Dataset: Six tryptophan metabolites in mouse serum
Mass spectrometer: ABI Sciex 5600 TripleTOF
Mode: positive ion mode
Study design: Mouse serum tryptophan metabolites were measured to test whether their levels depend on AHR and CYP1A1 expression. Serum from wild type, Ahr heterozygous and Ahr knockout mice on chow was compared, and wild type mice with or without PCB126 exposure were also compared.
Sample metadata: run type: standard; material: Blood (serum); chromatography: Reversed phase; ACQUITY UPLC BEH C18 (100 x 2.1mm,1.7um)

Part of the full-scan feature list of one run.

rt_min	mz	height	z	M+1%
11.27	215.1264	6.0e1	-	-
11.31	240.1953	8.6e1	-	-
11.35	71.9288	2.2e2	-	-
11.35	253.1060	2.1e2	-	-
11.35	179.1052	1.3e2	-	-
11.35	239.1285	1.1e2	-	-
11.35	235.0963	1.0e2	-	-
11.35	148.9325	8.1e1	-	-
11.35	331.8844	7.1e1	-	-
11.35	506.3616	6.6e1	-	-
11.35	263.1604	6.0e1	-	-
11.35	256.0811	5.9e1	-	-
11.35	69.0444	4.9e1	-	-
11.35	153.1262	4.8e1	-	-
11.40	309.1293	2.4e2	-	-
11.40	55.9339	2.4e2	-	-
11.40	762.5899	2.2e2	-	-
11.40	437.2357	1.9e2	-	-
11.40	241.1054	1.6e2	-	-
11.40	110.9598	1.6e2	-	-
11.40	277.1403	1.5e2	-	-
11.40	209.9431	1.3e2	-	-
11.40	813.6176	1.3e2	-	-
11.40	734.5675	1.3e2	-	-
11.40	293.2076	1.2e2	-	-
11.40	156.0420	1.2e2	-	-
11.40	253.1776	1.1e2	-	-
11.40	241.8840	1.1e2	-	-
11.40	301.1395	1.1e2	-	-
11.40	363.0753	8.8e1	-	-
11.40	223.0928	8.6e1	-	-
11.40	91.0538	8.2e1	-	-
11.40	186.9801	7.9e1	-	-
11.40	274.0906	7.7e1	-	-
11.44	156.9654	1.8e2	-	-
11.44	335.2185	1.2e2	-	-
11.44	55.0061	1.2e2	-	-
11.44	151.1116	9.9e1	-	-
11.44	377.0927	8.4e1	-	-
11.44	134.0804	8.3e1	-	-
11.44	67.0214	7.1e1	-	-
11.44	233.0771	5.4e1	-	-
11.44	177.1264	5.1e1	-	-
11.48	355.1086	2.2e2	-	-
11.48	356.2775	1.9e2	-	-
11.48	524.2797	1.4e2	-	-
11.48	243.8864	8.3e1	-	-
11.48	167.1063	8.1e1	-	-
11.48	69.0147	7.4e1	-	-
11.48	259.1129	6.4e1	-	-
11.61	273.2529	1.8e2	-	-
11.66	383.1819	4.2e2	-	-
11.66	211.1694	3.3e2	-	-
11.66	193.1581	2.0e2	-	-
11.66	266.1503	1.7e2	-	-
11.66	256.0768	1.5e2	-	-
11.66	371.1033	1.5e2	-	-
11.66	175.1469	1.3e2	-	-
11.66	345.2081	1.3e2	-	-
11.66	351.1009	1.1e2	-	-
11.66	223.9880	9.0e1	-	-
11.66	169.0861	8.2e1	-	-
11.66	333.1427	7.3e1	-	-
11.66	325.1624	7.0e1	-	-
11.66	299.1184	6.7e1	-	-
11.66	83.9403	6.0e1	-	-
11.66	129.0515	4.4e1	-	-
11.66	177.0904	4.2e1	-	-
11.70	542.3220	2.8e2	-	-
11.70	275.8892	2.1e2	-	-
11.70	500.2752	2.0e2	-	-
11.70	359.2108	1.8e2	-	-
11.70	223.1311	1.7e2	-	-
11.70	315.1722	1.7e2	-	-
11.70	536.1639	1.5e2	-	-
11.70	253.1803	1.4e2	-	-
11.70	313.1587	1.4e2	-	-
11.70	361.2360	1.4e2	-	-
11.70	307.1860	1.4e2	-	-
11.70	332.0954	1.4e2	-	-
11.70	251.1249	1.3e2	-	-
11.70	140.9617	1.3e2	-	-
11.70	384.3084	1.2e2	-	-
11.70	87.9359	9.5e1	-	-
11.70	365.1372	8.1e1	-	-
11.70	225.1084	7.9e1	-	-
11.70	209.1531	7.7e1	-	-
11.70	414.2678	7.6e1	-	-
11.70	155.1057	7.3e1	-	-
11.74	528.3043	5.5e2	-	-
11.74	261.1278	2.9e2	-	-
11.74	301.0751	2.2e2	-	-
11.74	213.1470	2.2e2	-	-
11.74	195.1375	2.1e2	-	-
11.74	257.0723	2.0e2	-	-
11.74	314.1467	1.3e2	-	-
11.74	357.1866	1.3e2	-	-
11.74	215.0883	1.3e2	-	-
11.74	337.1614	1.2e2	-	-
11.74	239.1635	1.0e2	-	-
11.74	167.1422	8.7e1	-	-
11.74	310.1126	8.5e1	-	-
11.74	153.0895	8.3e1	-	-
11.74	88.0752	5.9e1	-	-
11.74	221.1149	5.7e1	-	-
11.74	59.0493	4.4e1	-	-
11.74	61.0068	4.1e1	-	-
11.79	291.1952	7.8e1	-	-
11.79	439.2542	7.3e1	-	-
11.79	252.1845	4.3e1	-	-
11.83	427.2084	4.0e2	1	36
11.83	349.1809	9.4e1	-	-
11.87	225.1477	2.5e2	-	-
11.87	309.1675	1.4e2	-	-
11.87	367.2574	1.2e2	-	-
11.87	275.1611	1.2e2	-	-
11.87	273.1075	1.1e2	-	-
11.87	109.1013	9.4e1	-	-
11.87	125.9861	5.8e1	-	-
11.92	401.2131	8.3e1	-	-
11.96	227.1633	2.2e2	-	-
11.96	204.0968	7.1e1	-	-
12.00	471.2337	3.0e2	-	-
12.00	433.7605	1.6e2	-	-
12.00	181.0846	1.4e2	-	-
12.00	426.1706	1.1e2	-	-
12.00	337.2331	1.0e2	-	-
12.00	384.1822	8.8e1	-	-
12.04	542.3188	4.1e2	1	52
12.04	366.1395	3.8e2	-	-
12.04	279.0900	3.7e2	-	-
12.04	267.1578	3.6e2	-	-
12.04	184.0575	2.9e2	-	-
12.04	305.1672	1.9e2	-	-
12.04	135.9253	1.8e2	-	-
12.04	191.1053	1.5e2	-	-
12.04	253.1393	1.3e2	-	-
12.04	193.1208	1.1e2	-	-
12.04	140.9947	1.1e2	-	-
12.09	811.6639	3.0e2	1	40
12.09	313.1433	2.8e2	-	-
12.09	128.1061	2.3e2	-	-
12.09	281.1708	2.1e2	-	-
12.09	549.2812	2.1e2	-	-
12.09	309.2067	1.8e2	1	35
12.09	337.1971	1.7e2	-	-
12.09	522.3482	1.5e2	-	-
12.09	199.0931	1.4e2	-	-
12.09	359.2030	1.4e2	-	-
12.09	261.1326	1.4e2	-	-
12.09	518.3172	1.3e2	-	-
12.09	101.9638	9.4e1	-	-
12.09	209.1155	8.7e1	-	-
12.09	334.1601	8.2e1	-	-
12.09	157.0834	6.6e1	-	-
12.13	239.0878	2.4e2	-	-
12.13	373.1781	1.9e2	-	-
12.13	237.1101	1.9e2	-	-
12.13	425.1610	1.9e2	-	-
12.13	275.1645	1.8e2	-	-
12.13	229.1419	1.6e2	-	-
12.13	91.5042	1.5e2	-	-
12.13	171.0985	1.5e2	-	-
12.13	307.1521	1.4e2	-	-
12.13	119.0864	1.2e2	-	-
12.13	214.1805	1.0e2	-	-
12.13	167.0699	9.6e1	-	-
12.13	355.1072	8.8e1	-	-
12.13	98.9968	8.8e1	-	-
12.13	80.0492	7.9e1	-	-
12.17	481.2637	1.3e2	-	-
12.17	261.1090	5.4e1	-	-
12.22	348.2017	3.6e2	-	-
12.22	376.2327	3.5e2	-	-
12.22	271.1879	2.9e2	-	-
12.22	113.0588	2.3e2	-	-
12.22	570.3458	8.5e1	-	-
12.22	213.0880	7.7e1	-	-
12.26	149.0229	7.1e2	-	-
12.26	392.2288	7.1e2	-	-
12.26	420.2587	2.6e2	-	-
12.26	349.1935	1.0e2	-	-
12.30	325.1976	2.2e2	-	-
12.30	209.1531	1.3e2	-	-
12.35	480.2787	6.2e2	-	-
12.35	401.2151	1.2e2	-	-
12.39	289.1407	2.6e2	-	-
12.39	479.2932	2.5e2	-	-
12.39	179.1059	2.2e2	-	-
12.39	279.1568	1.8e2	-	-
12.39	794.5678	1.7e2	-	-
12.39	295.1884	1.6e2	-	-
12.39	439.2633	1.6e2	-	-
12.39	530.2616	1.6e2	-	-
12.39	197.1540	1.3e2	-	-
12.39	321.2032	1.2e2	-	-
12.39	429.7687	1.1e2	-	-
12.39	84.4968	9.5e1	-	-
12.39	409.2201	8.9e1	-	-
12.43	425.1364	6.7e2	-	-
